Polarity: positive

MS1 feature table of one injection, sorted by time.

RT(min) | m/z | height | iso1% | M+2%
0.37 | 235.021 | 3.0e3 | - | -
0.38 | 298.055 | 2.1e4 | - | -
0.38 | 543.139 | 1.6e4 | 15 | 10
0.38 | 332.097 | 1.4e4 | - | -
0.38 | 171.150 | 1.3e4 | - | -
0.38 | 487.036 | 1.1e4 | 12 | -
0.38 | 138.055 | 8.9e3 | - | -
0.38 | 228.978 | 6.1e3 | - | -
0.38 | 503.009 | 5.8e3 | - | -
0.38 | 471.062 | 5.0e3 | - | -
0.38 | 352.065 | 4.0e3 | - | -
0.38 | 262.103 | 3.7e3 | - | -
0.38 | 524.994 | 2.8e3 | - | -
0.38 | 568.191 | 2.8e3 | - | -
0.38 | 274.093 | 1.3e4 | - | -
0.38 | 689.217 | 8.0e3 | - | -
0.38 | 705.193 | 8.0e3 | 28 | 15
0.38 | 102.091 | 7.7e3 | - | -
0.38 | 308.094 | 7.3e3 | - | -
0.38 | 329.196 | 5.4e3 | - | -
0.38 | 227.223 | 5.1e3 | - | -
0.38 | 427.311 | 5.1e3 | - | -
0.38 | 563.024 | 3.8e3 | - | -
0.38 | 488.264 | 3.5e3 | 43 | -
0.38 | 317.197 | 3.4e3 | - | -
0.39 | 230.097 | 1.2e4 | - | -
0.39 | 144.101 | 7.9e3 | - | -
0.39 | 345.215 | 7.9e3 | - | -
0.39 | 324.057 | 7.7e3 | - | -
0.39 | 851.274 | 7.7e3 | 29 | -
0.39 | 363.190 | 6.2e3 | - | -
0.39 | 867.250 | 5.9e3 | - | -
0.39 | 343.212 | 5.6e3 | - | -
0.39 | 369.253 | 4.4e3 | - | -
0.39 | 233.027 | 3.6e3 | - | -
0.39 | 375.222 | 3.1e3 | - | -
0.39 | 522.075 | 3.1e3 | - | -
0.40 | 272.173 | 1.8e4 | - | -
0.40 | 112.050 | 1.8e4 | - | -
0.40 | 188.129 | 1.4e4 | - | -
0.40 | 136.062 | 1.3e4 | - | -
0.40 | 361.187 | 1.2e4 | - | -
0.40 | 176.038 | 1.1e4 | - | -
0.40 | 170.075 | 1.1e4 | - | -
0.40 | 263.018 | 1.0e4 | - | -
0.40 | 346.043 | 8.9e3 | - | -
0.40 | 125.070 | 8.8e3 | - | -
0.40 | 484.121 | 8.2e3 | - | -
0.40 | 362.016 | 8.0e3 | - | -
0.40 | 314.085 | 7.9e3 | - | -
0.40 | 324.062 | 7.6e3 | - | -
0.40 | 330.061 | 7.1e3 | - | -
0.40 | 194.048 | 5.8e3 | - | -
0.40 | 390.082 | 5.3e3 | - | -
0.40 | 212.093 | 5.1e3 | - | -
0.40 | 88.021 | 4.8e3 | - | -
0.40 | 315.061 | 4.7e3 | - | -
0.40 | 499.120 | 4.4e3 | - | -
0.40 | 327.069 | 4.2e3 | - | -
0.40 | 316.105 | 4.0e3 | - | -
0.40 | 374.216 | 3.9e3 | - | -
0.40 | 189.129 | 3.4e3 | - | -
0.40 | 416.251 | 2.9e3 | - | -
0.40 | 192.159 | 1.5e4 | - | -
0.40 | 166.086 | 7.8e3 | - | -
0.40 | 334.119 | 5.2e3 | - | -
0.40 | 374.109 | 4.2e3 | - | -
0.40 | 234.911 | 3.9e3 | - | -
0.40 | 172.134 | 3.8e3 | - | -
0.40 | 173.092 | 3.3e3 | - | -
0.40 | 312.966 | 3.2e3 | - | -
0.40 | 174.150 | 2.8e3 | - | -
0.41 | 405.212 | 1.1e4 | - | -
0.41 | 145.051 | 6.3e3 | - | -
0.41 | 275.939 | 5.3e3 | - | -
0.41 | 191.975 | 5.1e3 | - | -
0.41 | 207.986 | 4.2e3 | - | -
0.41 | 234.908 | 3.3e3 | - | -
0.41 | 193.931 | 7.6e3 | - | -
0.41 | 223.965 | 4.6e3 | - | -
0.41 | 179.991 | 4.2e3 | - | -
0.41 | 254.011 | 3.2e3 | - | -
0.41 | 147.114 | 3.0e3 | - | -
0.42 | 161.981 | 7.8e3 | 16 | -
0.42 | 292.199 | 3.1e3 | - | -
0.42 | 368.930 | 2.9e3 | - | -
0.42 | 131.930 | 2.8e3 | - | -
0.42 | 406.883 | 2.7e3 | - | -
0.42 | 296.069 | 1.0e4 | - | -
0.42 | 197.172 | 5.6e3 | - | -
0.43 | 136.932 | 2.3e4 | - | -
0.43 | 130.526 | 3.3e3 | - | -
0.43 | 406.878 | 2.8e3 | - | -
0.43 | 141.002 | 5.5e3 | - | -
0.43 | 139.531 | 2.8e3 | - | -
0.44 | 204.998 | 5.6e3 | - | -
0.44 | 218.151 | 4.5e3 | - | -
0.44 | 176.122 | 3.9e3 | - | -
0.46 | 195.969 | 1.6e4 | - | -
0.46 | 646.043 | 4.2e3 | - | -
0.46 | 113.034 | 3.7e3 | - | -
0.46 | 169.036 | 4.7e3 | - | -
0.47 | 353.042 | 2.8e3 | - | -
0.47 | 218.983 | 1.4e4 | - | -
0.47 | 307.001 | 7.1e3 | - | -
0.48 | 172.976 | 7.9e3 | - | -
0.48 | 232.013 | 6.9e3 | - | -
0.48 | 236.999 | 3.1e3 | - | -
0.50 | 110.009 | 1.6e4 | - | -
0.50 | 260.995 | 5.8e3 | - | -
0.50 | 312.963 | 3.4e3 | - | -
0.50 | 111.010 | 2.8e3 | - | -
0.51 | 176.038 | 4.0e3 | - | -
0.51 | 112.007 | 3.2e3 | - | -
0.51 | 199.023 | 2.9e3 | - | -
0.51 | 146.029 | 2.9e3 | - | -
0.51 | 123.040 | 4.1e3 | - | -
0.52 | 156.042 | 7.6e3 | - | -
0.52 | 159.969 | 5.6e3 | - | -
0.52 | 139.018 | 3.3e3 | - | -
0.52 | 185.023 | 3.1e3 | - | -
0.52 | 182.986 | 2.8e3 | - | -
0.52 | 255.945 | 2.7e3 | - | -
0.52 | 88.953 | 2.3e4 | - | -
0.52 | 273.957 | 1.4e4 | - | -
0.52 | 77.039 | 1.2e4 | - | -
0.52 | 151.036 | 7.7e3 | - | -
0.53 | 277.103 | 2.0e4 | - | -
0.53 | 160.134 | 1.4e4 | - | -
0.53 | 202.039 | 8.4e3 | - | -
0.53 | 125.071 | 7.9e3 | - | -
0.53 | 136.062 | 7.7e3 | - | -
0.53 | 152.056 | 3.7e3 | - | -
0.53 | 434.116 | 5.5e3 | 37 | -
0.53 | 334.121 | 3.2e3 | - | -
0.53 | 258.110 | 2.8e3 | - | -
0.54 | 282.050 | 1.3e4 | - | -
0.54 | 247.044 | 7.4e3 | - | -
0.54 | 196.988 | 7.1e3 | - | -
0.54 | 515.144 | 6.4e3 | 41 | -
0.54 | 212.984 | 6.4e3 | - | -
0.54 | 189.124 | 4.7e3 | - | -
0.54 | 112.051 | 2.3e4 | - | -
0.54 | 186.115 | 1.0e4 | - | -
0.54 | 361.184 | 9.2e3 | - | -
0.54 | 324.060 | 9.0e3 | - | -
0.54 | 484.117 | 6.6e3 | - | -
0.54 | 327.066 | 5.5e3 | - | -
0.54 | 346.037 | 4.9e3 | - | -
0.54 | 228.081 | 4.1e3 | - | -
0.54 | 646.029 | 2.9e3 | - | -
0.54 | 172.133 | 2.8e3 | - | -
0.55 | 192.159 | 1.1e4 | - | -
0.55 | 124.040 | 1.1e4 | - | -
0.55 | 279.092 | 5.4e3 | - | -
0.55 | 362.009 | 4.1e3 | - | -
0.55 | 368.988 | 3.5e3 | - | -
0.55 | 272.169 | 3.5e3 | - | -
0.55 | 110.012 | 2.4e4 | - | -
0.55 | 152.003 | 2.3e4 | 7 | -
0.55 | 188.024 | 2.2e4 | - | -
0.55 | 201.008 | 2.1e4 | - | -
0.55 | 110.976 | 1.7e4 | - | -
0.55 | 309.049 | 1.2e4 | - | -
0.55 | 119.019 | 8.8e3 | - | -
0.55 | 154.036 | 6.1e3 | - | -
0.55 | 166.088 | 5.3e3 | - | -
0.55 | 206.033 | 4.7e3 | - | -
0.55 | 316.990 | 4.3e3 | - | -
0.55 | 180.544 | 3.9e3 | - | -
0.55 | 185.028 | 3.0e3 | - | -
0.55 | 146.997 | 2.9e3 | - | -
0.56 | 237.030 | 2.3e4 | - | -
0.56 | 226.961 | 2.2e4 | - | -
0.56 | 170.014 | 2.1e4 | 5 | -
0.56 | 136.025 | 1.3e4 | - | -
0.56 | 297.014 | 9.1e3 | - | -
0.56 | 252.988 | 7.6e3 | - | -
0.56 | 393.001 | 5.5e3 | - | -
0.56 | 139.020 | 5.4e3 | - | -
0.56 | 158.505 | 4.9e3 | - | -
0.56 | 167.511 | 4.4e3 | - | -
0.56 | 315.022 | 4.0e3 | - | -
0.56 | 244.971 | 4.0e3 | - | -
0.56 | 365.006 | 3.5e3 | - | -
0.56 | 249.046 | 3.4e3 | - | -
0.56 | 174.003 | 3.3e3 | - | -
0.56 | 424.991 | 3.1e3 | - | -
0.56 | 377.024 | 2.9e3 | - | -
0.56 | 343.020 | 2.8e3 | - | -
0.56 | 459.013 | 2.7e3 | - | -
0.56 | 346.997 | 1.5e4 | - | -
0.56 | 302.971 | 7.2e3 | - | -
0.56 | 290.135 | 6.7e3 | - | -
0.56 | 154.991 | 5.5e3 | - | -
0.56 | 260.047 | 4.1e3 | - | -
0.56 | 191.981 | 3.8e3 | - | -
0.56 | 267.983 | 3.3e3 | - | -
0.56 | 354.936 | 3.1e3 | - | -
0.57 | 96.046 | 5.4e3 | - | -
